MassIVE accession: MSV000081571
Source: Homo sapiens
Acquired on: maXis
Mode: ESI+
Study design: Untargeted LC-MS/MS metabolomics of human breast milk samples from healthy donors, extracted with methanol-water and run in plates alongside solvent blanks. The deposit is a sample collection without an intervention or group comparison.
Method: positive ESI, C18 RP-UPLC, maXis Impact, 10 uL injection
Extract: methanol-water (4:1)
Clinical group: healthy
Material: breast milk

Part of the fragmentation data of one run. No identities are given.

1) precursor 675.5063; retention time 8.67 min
S (>20%): 675.5031
M (5-20%): 184.0760
W (<5%): 176.9860, 177.1133, 251.0617, 338.1104, 382.9720, 396.3151, 417.0298, 430.9281, 464.3062, 470.9371, 477.2343, 535.2192, 535.4495, 584.5484

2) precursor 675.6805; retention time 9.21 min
S (>20%): 184.0743, 338.3448
M (5-20%): 185.0763, 303.3055, 321.3155, 339.3474
W (<5%): 97.1048, 121.1024, 125.0039, 142.1212, 149.1325, 156.1389, 191.1806, 198.1817, 209.1920, 226.2167, 268.2655, 304.3064, 322.3215, 337.1026

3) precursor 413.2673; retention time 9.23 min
S (>20%): 184.0756, 189.0164, 301.1413, 413.2655
M (5-20%): 139.0950, 149.1309, 170.0213, 176.0039, 184.0207, 214.9826, 217.0271, 258.0476, 258.9962, 262.0623, 277.0191, 290.1064, 295.0459, 302.1451, 303.1577, 313.2710, 349.1864, 386.2658

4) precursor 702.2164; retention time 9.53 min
S (>20%): 184.0755, 223.0660, 285.0121, 299.0648, 339.2915, 340.2960, 355.0714, 356.0764, 359.0313, 371.1023
M (5-20%): 167.0557, 225.0416, 267.0009, 281.0544, 300.0613, 303.0205, 341.0157, 357.0663, 360.0314, 364.2646, 373.0868, 429.0901

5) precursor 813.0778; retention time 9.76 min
S (>20%): 184.0747
M (5-20%): 115.0760, 117.0881, 175.1321, 185.0770, 233.1827, 313.2009, 389.2477, 447.2927, 505.3326, 563.3821, 621.4227, 679.4967, 737.5109
W (<5%): 95.0863, 157.1195, 251.1904, 390.2598, 448.2957, 622.4243, 795.5435, 795.6086

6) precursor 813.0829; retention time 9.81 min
S (>20%): 184.0747, 447.2932, 679.4675
M (5-20%): 86.0968, 115.0772, 157.1258, 233.1727, 234.1845, 295.1887, 389.2504, 448.2905, 503.3165, 505.3431, 506.3436, 563.3786, 564.3755, 621.4294, 622.4367, 623.4355, 680.4698, 737.5015, 795.5400

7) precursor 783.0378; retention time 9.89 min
S (>20%): 184.0742
M (5-20%): 87.0460, 117.0904, 157.1244, 175.1340, 233.1783, 417.2493, 476.3079, 533.3229, 591.3675, 649.4222, 707.4653, 765.5004
W (<5%): 184.1100, 203.1289, 261.1757, 418.2590, 475.2892, 477.2888, 534.3296, 647.4012, 766.4918

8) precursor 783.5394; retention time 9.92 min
S (>20%): 184.0751
M (5-20%): 533.3282, 765.5049
W (<5%): 115.0745, 117.0875, 146.9796, 175.1328, 215.1619, 233.1680, 279.1871, 359.2084, 417.2461, 476.2925, 524.3607, 586.4289, 589.3553, 591.3679, 592.3772, 647.3998, 649.4152, 707.4572, 766.5025

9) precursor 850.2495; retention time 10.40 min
S (>20%): 299.0614, 300.0661, 355.0725, 356.0743, 359.0302, 371.0989, 429.0920
M (5-20%): 167.0582, 223.0611, 224.0630, 225.0419, 281.0501, 285.0156, 287.0102, 303.0247, 357.0696, 360.0342, 361.0251, 373.0826, 431.0831, 445.1246, 446.1185
